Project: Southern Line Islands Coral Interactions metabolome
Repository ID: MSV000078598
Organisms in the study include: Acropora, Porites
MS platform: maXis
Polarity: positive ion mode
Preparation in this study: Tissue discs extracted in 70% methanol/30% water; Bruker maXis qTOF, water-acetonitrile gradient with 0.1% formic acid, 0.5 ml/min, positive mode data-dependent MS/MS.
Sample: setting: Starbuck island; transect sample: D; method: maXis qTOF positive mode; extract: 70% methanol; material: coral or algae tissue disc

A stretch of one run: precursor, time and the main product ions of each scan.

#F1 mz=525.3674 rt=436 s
84.042 632
197.150 607
228.138 658
310.170 999
327.212 607
372.118 645
465.344 872
482.782 696
510.411 594
523.322 910

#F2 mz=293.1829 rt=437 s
99.045 744
109.102 333
118.918 602
123.034 333
129.026 354
136.931 999
154.941 340
159.117 326
174.947 326
205.115 411

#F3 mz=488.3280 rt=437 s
120.965 419
123.043 419
176.998 548
195.002 419
235.126 435
293.172 524
359.148 403
445.270 999
446.273 524
486.321 604

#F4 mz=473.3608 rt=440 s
121.066 827
153.057 999
179.974 913
185.115 844
291.169 827
335.854 844
346.856 810
357.181 878
363.164 827
413.263 878

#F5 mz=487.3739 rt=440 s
226.945 466
237.175 688
258.943 511
261.109 999
265.177 488
291.240 466
307.158 477
419.179 466
429.862 500
431.291 588

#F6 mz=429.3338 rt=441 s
100.001 884
146.163 884
159.114 960
164.124 980
184.126 941
213.127 941
236.106 884
252.103 999
311.287 960
357.238 903

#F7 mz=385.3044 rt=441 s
105.069 786
119.085 704
123.118 786
133.104 999
135.054 704
149.099 802
163.149 688
192.149 802
338.339 770
347.175 770

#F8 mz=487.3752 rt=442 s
218.189 585
272.152 670
312.179 694
326.934 694
366.174 536
420.272 609
427.328 999
440.177 548
468.853 682
485.803 621

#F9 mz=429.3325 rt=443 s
123.054 781
139.071 745
142.016 854
193.154 781
209.050 926
219.184 999
225.159 781
277.136 817
305.204 854
411.456 781

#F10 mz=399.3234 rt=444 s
133.086 775
139.074 836
179.102 856
205.012 958
243.165 816
277.139 816
344.185 877
366.407 795
381.187 999
385.965 795

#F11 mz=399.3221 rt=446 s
109.102 536
135.008 494
135.045 683
139.113 589
252.169 473
289.145 621
311.293 999
329.173 536
331.191 484
357.155 547

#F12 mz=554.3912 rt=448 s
167.147 658
179.107 556
226.956 582
266.177 632
276.239 582
309.204 999
311.252 556
479.337 670
510.257 632
551.361 569

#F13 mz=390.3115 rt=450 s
107.083 943
138.068 999
187.029 829
221.086 811
225.129 754
249.113 773
256.932 811
277.183 773
285.753 792
352.379 867

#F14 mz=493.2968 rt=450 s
147.072 471
184.088 509
207.072 490
246.081 509
251.159 480
321.125 845
362.269 490
368.803 471
433.261 999
434.255 519

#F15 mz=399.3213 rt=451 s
95.084 999
109.103 537
110.862 526
123.078 784
161.098 645
201.047 591
290.202 838
301.146 505
310.165 484
397.185 484

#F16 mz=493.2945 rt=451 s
165.056 566
195.065 554
220.938 614
245.161 650
321.126 879
363.855 662
382.167 999
382.267 602
433.251 662
452.268 674

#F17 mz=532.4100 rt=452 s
104.105 718
158.126 734
175.128 811
292.233 765
327.953 765
349.255 718
362.281 780
365.207 999
433.513 858
482.973 811

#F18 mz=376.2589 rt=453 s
134.848 448
136.113 474
164.112 620
191.115 457
204.102 577
264.123 585
265.120 508
301.112 448
309.179 973
316.225 999

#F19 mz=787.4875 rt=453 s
90.980 119
133.084 99
173.122 93
275.201 104
303.187 190
405.225 999
406.227 324
407.224 196
445.093 97
450.142 104

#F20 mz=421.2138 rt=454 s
156.066 246
163.106 377
163.149 246
174.080 266
225.162 251
250.145 999
265.191 271
267.103 261
268.947 271
419.283 517

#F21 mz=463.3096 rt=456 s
163.116 467
163.145 500
180.121 427
306.259 435
349.151 451
351.800 435
401.236 524
461.291 540
461.338 999
461.364 548

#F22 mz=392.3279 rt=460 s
109.098 254
123.074 220
135.068 263
147.045 215
149.024 284
181.083 439
200.120 211
221.118 245
276.193 999
335.168 250

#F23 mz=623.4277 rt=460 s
197.986 728
234.161 617
295.162 999
311.315 617
377.228 900
380.242 654
488.187 617
546.199 592
605.388 802
621.419 826

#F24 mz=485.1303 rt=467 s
166.055 764
234.086 617
299.149 632
322.959 691
374.308 617
383.155 999
386.184 632
429.168 808
440.795 691
454.777 676

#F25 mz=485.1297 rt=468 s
121.063 632
143.071 721
194.909 708
216.130 999
226.039 645
233.142 645
281.887 657
337.164 657
425.284 758
454.340 670

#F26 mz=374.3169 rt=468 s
123.075 982
174.063 879
216.991 793
242.070 758
251.181 999
269.205 827
303.180 793
305.221 758
307.220 793
321.176 775

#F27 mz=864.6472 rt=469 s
221.106 962
287.205 777
373.115 870
405.274 870
409.331 851
446.307 999
460.354 870
517.262 925
556.360 777
760.412 870

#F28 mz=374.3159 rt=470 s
151.047 614
157.070 578
193.168 650
216.081 650
240.092 590
253.188 590
275.151 614
283.048 686
290.884 710
317.148 999

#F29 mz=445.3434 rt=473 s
123.115 611
155.110 611
215.052 721
250.056 708
331.259 680
334.892 708
355.224 611
357.209 611
389.311 736
443.284 999

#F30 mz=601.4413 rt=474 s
117.097 496
157.123 442
175.132 550
186.121 999
215.151 369
333.291 503
345.216 402
345.260 342
505.338 590
599.863 402

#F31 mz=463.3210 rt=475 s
123.051 796
123.122 681
149.099 739
151.145 637
177.052 652
225.126 999
359.189 767
460.275 767
461.329 666
461.349 652

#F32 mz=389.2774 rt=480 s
149.027 773
156.970 870
159.122 999
165.085 693
191.030 693
197.018 773
217.176 838
304.971 773
331.194 693
387.235 693

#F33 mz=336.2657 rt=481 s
184.004 224
195.085 327
201.005 215
209.103 233
224.094 267
224.128 999
226.143 211
240.179 254
293.180 258
311.187 375

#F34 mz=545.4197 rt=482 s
161.058 609
179.106 719
230.954 695
265.171 536
293.182 852
304.120 560
311.184 999
334.295 695
343.185 560
543.343 646

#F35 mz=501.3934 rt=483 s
137.095 661
149.145 676
167.062 691
175.024 691
301.112 661
301.271 705
342.179 793
443.306 720
475.510 705
499.335 999

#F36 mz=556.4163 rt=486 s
109.100 359
119.096 359
127.096 406
154.123 343
232.074 422
348.177 359
349.203 343
417.319 351
496.386 999
553.362 367

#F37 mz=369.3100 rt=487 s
95.082 827
123.080 844
135.012 809
138.066 861
198.087 931
222.188 792
269.306 999
307.109 879
329.259 964
337.205 827

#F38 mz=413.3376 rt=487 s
153.053 999
165.053 356
195.101 500
205.003 341
209.073 341
217.129 341
237.119 409
301.139 341
345.249 507
357.211 341

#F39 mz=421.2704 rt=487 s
107.083 203
123.111 207
153.052 999
154.060 245
156.175 186
267.099 190
277.931 229
321.215 203
361.231 284
419.272 381

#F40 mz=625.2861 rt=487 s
280.116 514
287.097 583
466.236 564
538.255 939
565.246 999
566.256 564
567.265 573
582.286 593
621.488 524
623.437 564

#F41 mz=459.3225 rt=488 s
137.827 741
155.974 741
165.058 741
165.097 773
211.003 870
219.169 854
227.110 806
261.151 918
457.262 789
457.341 999

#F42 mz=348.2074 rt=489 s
203.142 143
212.145 178
219.173 999
220.174 410
237.116 132
283.205 120
301.220 102
317.143 169
325.172 109
335.154 272

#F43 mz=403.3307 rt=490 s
107.085 670
109.065 670
138.138 742
141.017 670
171.136 999
207.100 685
227.013 656
319.191 685
331.208 685
401.281 699

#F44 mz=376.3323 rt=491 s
107.017 714
123.116 749
137.097 535
159.121 559
162.128 559
203.144 999
220.935 535
229.094 702
296.906 547
319.186 642

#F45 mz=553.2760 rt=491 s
155.155 504
191.074 626
206.085 585
253.172 666
322.208 474
334.706 484
405.483 535
420.197 545
421.264 575
551.354 999

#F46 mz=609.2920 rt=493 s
291.128 140
380.223 150
472.870 132
531.234 300
532.242 222
532.283 129
559.226 212
560.228 142
591.256 999
592.260 435

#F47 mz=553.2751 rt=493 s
146.105 509
169.082 441
182.996 490
261.174 470
286.693 470
305.152 470
350.103 548
438.337 460
505.314 490
551.358 999

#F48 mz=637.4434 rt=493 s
335.223 416
362.876 289
422.255 312
559.232 994
560.244 757
619.255 999
620.238 514
621.267 416
634.942 295
635.368 370

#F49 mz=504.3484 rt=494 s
151.076 356
209.142 369
236.130 999
378.045 349
390.177 356
392.199 609
444.308 472
445.288 438
447.266 616
501.400 356

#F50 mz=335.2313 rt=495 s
93.074 292
95.086 292
107.093 410
123.120 310
145.104 335
168.030 999
195.070 329
224.090 670
226.137 304
273.184 310

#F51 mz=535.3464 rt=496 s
167.101 505
205.197 526
210.772 589
256.142 505
265.113 515
335.218 694
425.203 536
442.423 557
533.270 999
533.417 757

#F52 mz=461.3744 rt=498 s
95.086 694
105.064 585
277.113 621
281.103 585
325.209 597
333.117 585
373.212 792
399.356 707
443.348 999
459.341 926

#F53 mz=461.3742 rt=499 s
97.101 333
139.069 340
223.124 314
251.086 307
268.112 301
276.017 314
403.289 288
416.258 307
443.355 403
459.342 999

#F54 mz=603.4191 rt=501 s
223.147 611
293.128 522
337.245 533
347.301 544
353.148 566
409.282 599
410.286 588
412.280 577
521.381 999
543.370 588

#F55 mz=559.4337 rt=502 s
146.098 659
166.119 549
238.135 582
249.144 878
275.129 549
331.176 549
447.279 593
455.278 571
533.328 571
557.415 999

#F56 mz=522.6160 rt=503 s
169.082 597
179.107 999
211.098 901
295.207 633
305.131 621
377.287 670
409.184 609
443.532 585
461.282 938
519.299 670

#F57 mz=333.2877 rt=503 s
47.971 331
108.092 400
128.983 276
135.008 303
168.095 276
193.013 303
198.131 393
231.087 303
235.125 296
331.202 999

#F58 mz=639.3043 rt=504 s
290.097 382
296.139 398
301.205 375
338.204 414
444.880 414
552.278 999
553.277 476
558.298 382
580.268 437
627.333 398

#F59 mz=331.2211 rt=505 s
143.090 916
185.116 978
187.030 937
187.060 833
197.164 999
198.135 958
199.150 791
205.047 812
227.180 874
293.132 999

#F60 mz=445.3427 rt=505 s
141.074 999
149.128 869
159.114 814
169.077 943
171.029 869
185.145 943
257.153 943
335.242 832
404.334 980
429.314 851
